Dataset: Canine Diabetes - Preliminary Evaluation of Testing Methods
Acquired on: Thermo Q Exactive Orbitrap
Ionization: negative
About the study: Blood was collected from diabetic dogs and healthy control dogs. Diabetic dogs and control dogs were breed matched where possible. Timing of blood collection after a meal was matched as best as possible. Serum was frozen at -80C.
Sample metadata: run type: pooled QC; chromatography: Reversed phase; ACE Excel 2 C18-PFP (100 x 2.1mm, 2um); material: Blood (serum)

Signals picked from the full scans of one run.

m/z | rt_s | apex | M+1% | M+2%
247.0936 | 56 | 8.4e5 | 10 | -
206.1033 | 57 | 5.1e6 | 9 | 2
146.0823 | 57 | 1.3e6 | 7 | -
452.1886 | 57 | 4.7e6 | 20 | 4
340.0882 | 57 | 1.3e6 | 13 | -
744.2792 | 57 | 2.0e6 | 34 | 9
177.0404 | 57 | 1.7e6 | 8 | -
166.0178 | 57 | 4.2e6 | 4 | 5
163.0248 | 57 | 1.6e6 | - | -
458.1085 | 58 | 1.2e6 | 17 | 6
119.0350 | 58 | 4.0e6 | 5 | 1
178.8803 | 61 | 1.7e6 | - | -
180.8785 | 61 | 8.4e5 | - | -
133.0143 | 63 | 1.1e7 | 4 | 1
146.0459 | 64 | 1.3e6 | 6 | -
200.9652 | 66 | 1.5e6 | 5 | 3
174.9560 | 66 | 1.0e6 | - | -
191.0197 | 66 | 4.8e6 | 7 | 2
163.0248 | 66 | 9.2e5 | 6 | 1
220.9394 | 67 | 4.9e6 | 6 | 2
116.0717 | 67 | 1.2e6 | 8 | -
119.0350 | 68 | 4.4e6 | 5 | 1
112.9855 | 68 | 8.7e6 | 2 | 1
403.0602 | 69 | 1.1e6 | - | -
313.0652 | 70 | 2.5e6 | - | -
116.0352 | 71 | 4.0e6 | - | -
89.0012 | 71 | 3.0e6 | - | -
117.0193 | 71 | 1.1e6 | - | -
329.0294 | 71 | 8.0e5 | - | -
89.9909 | 71 | 1.6e6 | - | -
135.0298 | 73 | 1.2e6 | - | -
263.0081 | 73 | 1.0e6 | 10 | -
89.0239 | 73 | 1.0e9 | 3 | 1
133.0142 | 73 | 4.9e7 | 5 | 1
187.0417 | 73 | 1.4e7 | 8 | 2
177.0403 | 73 | 8.8e6 | 7 | -
201.0379 | 73 | 4.6e6 | 7 | -
179.0560 | 73 | 2.8e6 | 8 | -
149.0090 | 73 | 2.2e6 | - | -
193.0350 | 73 | 8.3e5 | - | -
87.0085 | 73 | 1.0e7 | 3 | -
186.0454 | 73 | 3.3e6 | - | -
71.0131 | 73 | 1.2e6 | - | -
103.0036 | 73 | 7.9e5 | - | -
157.0116 | 74 | 1.3e6 | - | -
201.0015 | 74 | 9.6e5 | - | -
133.0506 | 76 | 1.8e6 | 6 | -
187.0723 | 76 | 1.1e6 | 9 | -
369.0051 | 80 | 8.4e5 | - | -
133.0506 | 82 | 8.3e5 | 7 | -
148.0438 | 83 | 1.8e6 | 6 | 4
243.0619 | 85 | 2.9e6 | 10 | 1
333.0574 | 85 | 7.9e5 | 14 | -
174.9559 | 88 | 1.2e6 | - | -
147.0299 | 90 | 2.7e6 | 6 | 1
200.9652 | 92 | 2.3e6 | - | -
110.9698 | 92 | 1.0e6 | - | -
173.9865 | 97 | 1.4e6 | 5 | 1
129.0193 | 97 | 8.7e6 | 6 | 1
306.9254 | 103 | 7.8e5 | - | -
278.9980 | 106 | 3.0e6 | 9 | -
128.0353 | 107 | 3.4e7 | 6 | -
296.0634 | 107 | 1.3e6 | 12 | -
167.0209 | 107 | 1.7e8 | 5 | 1
335.0492 | 107 | 9.1e7 | 12 | 2
257.0162 | 107 | 1.7e7 | 8 | 2
166.0133 | 107 | 7.5e6 | - | -
264.9880 | 107 | 3.7e6 | 6 | 4
357.0310 | 107 | 3.6e6 | - | -
229.0213 | 107 | 1.5e6 | - | -
334.0414 | 107 | 1.2e6 | - | -
168.0178 | 108 | 2.0e6 | - | -
191.0196 | 113 | 9.6e6 | 7 | 2
96.9598 | 114 | 2.5e6 | - | -
153.0669 | 118 | 3.1e6 | 8 | -
181.0366 | 118 | 1.0e6 | 6 | -
135.0312 | 119 | 1.5e7 | 6 | -
117.0192 | 121 | 1.5e6 | 5 | 1
171.0274 | 126 | 1.2e6 | 6 | 1
103.0398 | 126 | 1.1e7 | 5 | 1
130.0509 | 132 | 3.3e6 | - | -
117.0193 | 136 | 1.4e7 | 5 | 1
103.0398 | 138 | 2.8e7 | 5 | 1
171.0274 | 139 | 1.2e6 | 6 | 2
151.0261 | 147 | 3.4e6 | - | -
220.9393 | 148 | 2.4e6 | 6 | -
189.0404 | 149 | 3.7e6 | 8 | -
289.0676 | 167 | 1.6e6 | 11 | 1
333.0574 | 167 | 1.5e6 | 13 | -
243.0620 | 167 | 2.2e6 | 10 | 2
167.0209 | 190 | 1.5e6 | 5 | -
197.0314 | 190 | 3.2e6 | - | -
89.9909 | 198 | 1.4e6 | - | -
116.9829 | 201 | 7.3e6 | 3 | 1
180.0665 | 201 | 5.1e6 | 10 | 1
200.9651 | 201 | 2.9e6 | - | -
110.9698 | 201 | 1.3e6 | - | -
89.0236 | 214 | 9.4e5 | - | -
147.0662 | 217 | 3.8e6 | 7 | 1
117.0556 | 243 | 1.2e6 | 7 | -
131.0349 | 280 | 1.6e6 | 6 | -
306.9254 | 291 | 9.0e5 | - | -
117.0557 | 357 | 1.4e7 | 6 | -
181.0367 | 371 | 1.3e6 | 6 | -
100.0037 | 374 | 1.9e6 | 3 | -
220.9394 | 374 | 1.8e6 | 6 | -
85.0040 | 374 | 1.5e6 | - | -
72.9925 | 374 | 8.6e5 | - | -
164.0717 | 374 | 7.2e6 | 10 | -
232.0589 | 374 | 1.2e6 | 13 | -
187.0611 | 376 | 2.3e6 | 9 | 1
326.0880 | 380 | 2.0e6 | 15 | 3
165.0417 | 382 | 2.1e6 | 6 | -
88.0037 | 392 | 8.7e5 | - | -
165.0417 | 393 | 2.1e6 | 6 | -
168.0302 | 393 | 9.6e5 | 8 | -
218.1032 | 398 | 1.7e6 | 9 | 1
175.0975 | 408 | 1.2e6 | 9 | -
157.0506 | 410 | 1.0e7 | 8 | 1
113.0608 | 410 | 1.9e6 | 7 | -
225.0380 | 410 | 9.4e5 | 9 | 3
261.1341 | 412 | 2.8e6 | 13 | 2
175.0611 | 412 | 2.0e6 | 8 | 1
129.0558 | 413 | 1.2e7 | 6 | 1
201.0768 | 415 | 4.7e6 | 10 | 1
189.0768 | 417 | 8.7e5 | 8 | 1
230.0127 | 419 | 4.8e6 | 8 | 4
83.0246 | 419 | 1.1e6 | - | -
158.0822 | 420 | 1.3e6 | 7 | -
188.9863 | 422 | 1.2e7 | 6 | 4
145.0506 | 423 | 8.1e6 | 6 | 1
201.0768 | 424 | 5.2e6 | 10 | 1
158.0822 | 426 | 2.6e6 | 7 | 1
201.0768 | 428 | 9.2e6 | 10 | 1
204.9811 | 431 | 8.9e5 | 7 | 4
194.0458 | 431 | 9.4e5 | - | -
195.0522 | 433 | 2.2e6 | 7 | 1
189.1132 | 438 | 1.4e6 | 10 | 1
259.1297 | 440 | 7.9e5 | 11 | -
189.1131 | 442 | 1.9e6 | 10 | 1
179.0573 | 442 | 1.0e7 | 7 | 1
181.9916 | 442 | 2.1e6 | 7 | 5
172.9913 | 443 | 3.3e7 | - | -
174.9870 | 443 | 1.5e6 | 7 | -
173.9948 | 444 | 2.1e6 | 13 | -
194.0457 | 445 | 1.6e6 | 10 | 1
129.0558 | 446 | 1.9e7 | 7 | 1
215.0922 | 446 | 3.1e6 | 12 | 1
261.1341 | 446 | 2.1e6 | 13 | 2
197.0430 | 446 | 9.5e5 | 7 | -
175.0610 | 447 | 1.6e6 | 8 | 1
181.0506 | 448 | 9.8e6 | 10 | 1
189.0768 | 448 | 8.5e6 | 9 | 1
203.0925 | 450 | 6.3e7 | 10 | 1
225.0743 | 450 | 4.4e6 | 9 | 1
287.0448 | 450 | 8.9e5 | 10 | -
239.0690 | 450 | 1.2e6 | 11 | 30
160.8421 | 451 | 1.1e6 | 2 | 93
189.1132 | 451 | 8.8e5 | 10 | -
174.9560 | 453 | 4.0e6 | 3 | -
189.0768 | 455 | 5.0e6 | 9 | 1
131.0714 | 455 | 3.0e6 | 6 | 1
129.0558 | 457 | 2.0e6 | 6 | -
224.0563 | 457 | 2.0e6 | 11 | 1
274.0888 | 457 | 9.8e5 | 20 | -
206.1011 | 458 | 8.1e6 | 17 | 1
410.1911 | 458 | 1.6e6 | 31 | 7
203.0826 | 458 | 4.4e7 | 12 | 1
271.0698 | 458 | 4.9e6 | 14 | 2
407.1722 | 458 | 4.3e6 | 27 | 4
429.1541 | 458 | 1.9e6 | 26 | 5
249.0878 | 458 | 8.7e5 | 14 | -
171.0663 | 461 | 2.2e7 | 9 | 1
127.0765 | 461 | 3.1e6 | 8 | -
239.0536 | 461 | 1.5e6 | 11 | -
187.0975 | 465 | 1.8e6 | 9 | -
189.1131 | 466 | 1.1e6 | 10 | -
233.1028 | 468 | 2.3e6 | 11 | 2
218.9967 | 468 | 1.3e6 | 8 | 4
131.0714 | 468 | 3.3e6 | 7 | -
203.0019 | 469 | 2.8e6 | 7 | 4
159.0662 | 471 | 2.1e7 | 8 | 1
181.0481 | 471 | 1.6e6 | 7 | 1
158.0822 | 473 | 8.0e5 | - | -
212.0022 | 474 | 1.5e6 | 9 | 4
315.1922 | 474 | 1.2e6 | 17 | 2
229.1079 | 474 | 1.1e7 | 12 | 1
297.0953 | 474 | 7.8e5 | 16 | 2
178.0509 | 476 | 5.2e7 | 10 | 1
246.0381 | 476 | 2.5e6 | 11 | 2
134.0612 | 476 | 8.5e5 | 8 | -
160.8421 | 476 | 2.7e6 | - | -
162.8391 | 476 | 2.5e6 | 3 | 31
263.1035 | 477 | 1.5e7 | 15 | 2
331.0909 | 477 | 8.9e5 | 16 | 2
217.1080 | 478 | 3.1e6 | 11 | 2
245.1293 | 478 | 1.2e6 | 15 | -
186.0559 | 478 | 1.8e6 | 13 | -
271.0798 | 479 | 9.7e5 | 12 | 2
203.0924 | 479 | 1.3e7 | 10 | 1
